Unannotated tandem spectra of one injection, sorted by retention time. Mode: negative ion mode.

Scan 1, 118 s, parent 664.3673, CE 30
           m/z (Th)  relative abundance
             72.995                 668
            103.004                 227
            148.007                 679
            175.061                 295
            327.226                 606
            501.285                1000
            560.367                 529

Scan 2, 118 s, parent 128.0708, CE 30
           m/z (Th)  relative abundance
             45.994                1000

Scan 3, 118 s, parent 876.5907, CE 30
           m/z (Th)  relative abundance
             94.975                  49
            486.295                 167
            713.466                 406
            714.551                 406
            796.555                 571
            796.611                1000

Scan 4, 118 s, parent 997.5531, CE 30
           m/z (Th)  relative abundance
            129.998                   6
            937.559                  42
            997.563                1000

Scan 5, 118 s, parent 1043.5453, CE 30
           m/z (Th)  relative abundance
            275.200                   9
            379.127                  24
            707.347                  14
            983.588                  17
            997.542                  12
            997.574                  25
           1040.230                  17
           1043.541                1000

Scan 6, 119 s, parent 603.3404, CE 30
           m/z (Th)  relative abundance
             61.989                  55
            161.044                  59
            253.088                 331
            271.172                  38
            273.177                  38
            289.187                 354
            307.180                  81
            464.299                 150
            488.310                 844
            488.342                 102
            576.296                 167
            576.329                1000

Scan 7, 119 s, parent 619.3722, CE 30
           m/z (Th)  relative abundance
            421.271                  33
            542.326                  77
            560.335                  58
            592.362                1000
            619.373                 785

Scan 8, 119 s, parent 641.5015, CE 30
           m/z (Th)  relative abundance
            124.017                  43
            421.266                  27
            542.321                  76
            556.289                  77
            582.314                  86
            592.363                 806
            614.345                  64
            619.338                  24
            619.368                 484
            641.499                1000

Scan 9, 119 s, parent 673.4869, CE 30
           m/z (Th)  relative abundance
             61.987                  49
            113.025                  22
            235.090                  32
            275.200                 121
            391.228                  41
            397.119                  42
            397.141                 208
            613.229                  26
            613.317                 206
            641.492                  26
            641.522                  79
            673.488                1000

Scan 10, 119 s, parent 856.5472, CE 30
           m/z (Th)  relative abundance
            735.529                 258
            736.515                 126
            736.558                  82
            752.521                  67
            762.565                  78
            764.519                  95
            779.586                  62
            780.581                  68
            781.594                 249
            782.522                  84
            782.558                 157
            782.596                1000
            782.624                 440
            794.600                 251

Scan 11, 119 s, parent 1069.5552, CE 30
           m/z (Th)  relative abundance
           1069.475                   9
           1069.560                1000
           1069.693                  10

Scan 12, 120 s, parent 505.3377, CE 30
           m/z (Th)  relative abundance
            423.284                 291
            478.331                1000

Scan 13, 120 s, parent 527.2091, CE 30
           m/z (Th)  relative abundance
            291.194                 135
            299.049                  52
            331.267                  38
            455.197                  79
            464.313                  60
            468.192                  50
            478.323                 112
            483.218                1000

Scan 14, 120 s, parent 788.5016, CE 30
           m/z (Th)  relative abundance
            275.193                  54
            279.233                 137
            594.377                 199
            714.514                 853
            714.559                  66
            728.564                 110
            738.503                1000

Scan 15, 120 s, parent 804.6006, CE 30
           m/z (Th)  relative abundance
            281.244                  67
            683.499                  42
            730.573                1000
            742.582                  38
            752.563                  76
            754.566                  50

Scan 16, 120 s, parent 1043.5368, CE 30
           m/z (Th)  relative abundance
            958.583                   8
            983.535                  11
            983.576                  15
           1043.547                1000

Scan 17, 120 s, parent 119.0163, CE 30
           m/z (Th)  relative abundance
             59.016                1000

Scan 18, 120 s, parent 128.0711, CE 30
           m/z (Th)  relative abundance
             76.972                1000

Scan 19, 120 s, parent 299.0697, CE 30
           m/z (Th)  relative abundance
             79.955                 299
            125.038                 936
            126.059                 752
            132.084                 192
            159.001                 422
            223.024                1000

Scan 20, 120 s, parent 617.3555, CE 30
           m/z (Th)  relative abundance
            540.305                  60
            590.345                1000
            617.355                 623

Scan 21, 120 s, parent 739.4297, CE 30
           m/z (Th)  relative abundance
            276.202                   9
            657.444                   7
            657.504                 113
            665.438                   7
            737.076                  22
            739.435                1000

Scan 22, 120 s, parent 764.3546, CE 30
           m/z (Th)  relative abundance
            514.288                  38
            564.315                  65
            564.338                  60
            591.350                1000
            690.481                  56
            739.423                  86

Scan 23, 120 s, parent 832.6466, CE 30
           m/z (Th)  relative abundance
            659.520                 261
            711.514                 174
            711.543                 291
            712.527                 582
            744.537                 159
            755.549                 280
            755.612                 240
            758.559                1000
            758.594                 300
            758.613                 905
            780.604                 223
            782.603                 325
            800.537                 123
            832.644                 273

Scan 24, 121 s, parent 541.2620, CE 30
           m/z (Th)  relative abundance
             59.014                  58
            121.107                 137
            142.989                 134
            161.046                  63
            161.125                  32
            161.139                  63
            183.070                 135
            243.177                 195
            253.085                 199
            253.100                 357
            287.154                 254
            305.177                1000
            368.278                 144

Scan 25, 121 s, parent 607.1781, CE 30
           m/z (Th)  relative abundance
            503.170                  34
            531.167                1000
            563.210                  41
            580.315                  39
            580.358                  62

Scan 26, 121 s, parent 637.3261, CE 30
           m/z (Th)  relative abundance
            464.316                1000
            610.370                  34

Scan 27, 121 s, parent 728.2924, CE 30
           m/z (Th)  relative abundance
            279.225                  56
            555.278                1000
            660.264                  33

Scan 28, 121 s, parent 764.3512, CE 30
           m/z (Th)  relative abundance
            564.320                  51
            564.344                  59
            591.341                1000
            591.420                  52
            690.525                 126

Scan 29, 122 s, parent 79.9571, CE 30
           m/z (Th)  relative abundance
             63.964                1000
             79.955                 746

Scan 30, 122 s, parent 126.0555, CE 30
           m/z (Th)  relative abundance
             42.000                1000

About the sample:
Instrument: ABI Sciex 6600 TripleTOF
Sample: method: HILIC, negative mode; run type: pooled QC; sample source: holobiont; material: Holobiont; chromatography: HILIC; ACQUITY UPLC BEH Amide (100 x 2.1mm,1.7um)
Data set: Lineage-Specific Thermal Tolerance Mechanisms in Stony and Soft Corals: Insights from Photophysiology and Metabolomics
